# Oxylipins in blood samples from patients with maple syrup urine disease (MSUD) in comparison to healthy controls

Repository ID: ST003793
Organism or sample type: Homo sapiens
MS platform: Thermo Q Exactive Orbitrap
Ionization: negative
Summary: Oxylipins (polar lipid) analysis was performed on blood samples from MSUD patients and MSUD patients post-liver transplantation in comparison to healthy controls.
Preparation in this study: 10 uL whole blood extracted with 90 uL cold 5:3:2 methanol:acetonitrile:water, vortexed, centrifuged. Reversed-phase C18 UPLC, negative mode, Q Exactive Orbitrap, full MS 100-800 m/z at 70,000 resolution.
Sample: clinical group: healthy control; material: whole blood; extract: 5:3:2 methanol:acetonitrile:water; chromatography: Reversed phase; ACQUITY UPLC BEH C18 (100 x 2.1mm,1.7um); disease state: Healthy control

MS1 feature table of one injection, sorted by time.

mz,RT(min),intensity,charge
323.259,4.78,1.7e5,1
598.290,4.78,1.5e5,-
447.064,4.78,1.4e5,1
584.357,4.78,1.0e5,1
135.084,4.78,9.5e4,-
794.591,4.78,7.0e4,-
660.286,4.78,5.9e4,-
554.288,4.78,1.2e5,1
495.746,4.78,9.8e4,2
461.327,4.78,8.0e4,1
415.322,4.79,1.4e5,-
523.363,4.79,9.4e4,-
211.170,4.79,7.9e4,-
435.271,4.79,6.8e4,-
744.294,4.79,6.8e4,-
570.284,4.80,1.8e5,-
720.446,4.80,1.2e5,1
580.318,4.80,1.1e5,1
466.310,4.80,8.6e4,-
239.059,4.80,2.5e5,-
464.278,4.80,2.3e5,1
658.334,4.80,1.9e5,1
321.244,4.80,1.5e5,1
751.434,4.80,8.7e4,1
223.028,4.81,1.5e5,-
243.196,4.81,1.5e5,1
325.217,4.81,1.2e5,1
165.040,4.81,1.1e5,-
241.181,4.81,1.0e5,-
443.349,4.81,8.2e4,-
790.520,4.81,6.7e4,-
570.321,4.81,6.5e4,-
614.347,4.81,2.8e5,1
434.268,4.81,2.8e5,-
528.273,4.82,5.1e5,1
622.336,4.82,1.5e5,1
546.284,4.82,7.7e4,-
537.416,4.82,5.9e4,-
422.268,4.83,5.7e5,1
594.341,4.83,4.1e5,1
788.509,4.83,3.8e5,1
518.250,4.83,1.9e5,1
323.190,4.83,1.8e5,-
678.399,4.83,1.3e5,1
307.213,4.83,1.2e5,-
538.278,4.83,9.4e4,-
676.345,4.83,8.8e4,1
267.158,4.83,8.8e4,-
580.340,4.83,3.0e5,1
255.088,4.83,1.9e5,-
180.972,4.83,8.2e4,-
550.352,4.83,6.6e4,-
335.190,4.84,2.3e5,-
542.290,4.84,1.3e5,1
337.185,4.84,1.2e5,-
708.446,4.84,1.0e5,1
623.164,4.84,9.5e4,-
481.236,4.84,7.7e4,-
436.284,4.85,2.0e5,1
592.326,4.85,1.8e5,1
624.352,4.85,1.7e5,1
392.257,4.85,8.6e4,-
367.246,4.85,6.5e4,-
200.858,4.85,6.4e4,-
706.430,4.85,6.3e4,-
625.161,4.85,6.0e4,1
365.270,4.85,5.9e5,1
393.172,4.85,3.1e5,1
249.149,4.85,2.7e5,1
694.430,4.85,1.3e5,1
588.254,4.85,1.1e5,-
507.351,4.85,7.1e4,-
510.236,4.85,6.4e4,-
634.334,4.86,2.0e5,1
463.343,4.86,1.5e5,1
512.336,4.86,1.2e5,-
578.310,4.86,9.1e4,-
778.471,4.86,8.7e4,-
225.007,4.86,8.0e4,-
724.441,4.86,7.9e4,-
582.237,4.86,6.4e4,-
447.064,4.86,3.1e5,1
183.012,4.86,2.2e5,-
481.353,4.86,1.8e5,1
556.317,4.86,1.5e5,-
507.273,4.86,1.3e5,1
198.941,4.86,1.1e5,-
720.388,4.86,8.2e4,1
718.430,4.86,6.9e4,-
257.212,4.87,1.6e5,-
506.324,4.87,1.5e5,1
504.274,4.87,1.2e5,1
636.317,4.88,5.9e4,-
692.415,4.89,2.0e5,1
495.747,4.89,1.4e5,-
135.334,4.89,6.8e4,-
518.288,4.89,6.1e4,-
496.268,4.89,4.8e5,1
135.084,4.89,2.4e5,-
635.379,4.89,1.9e5,1
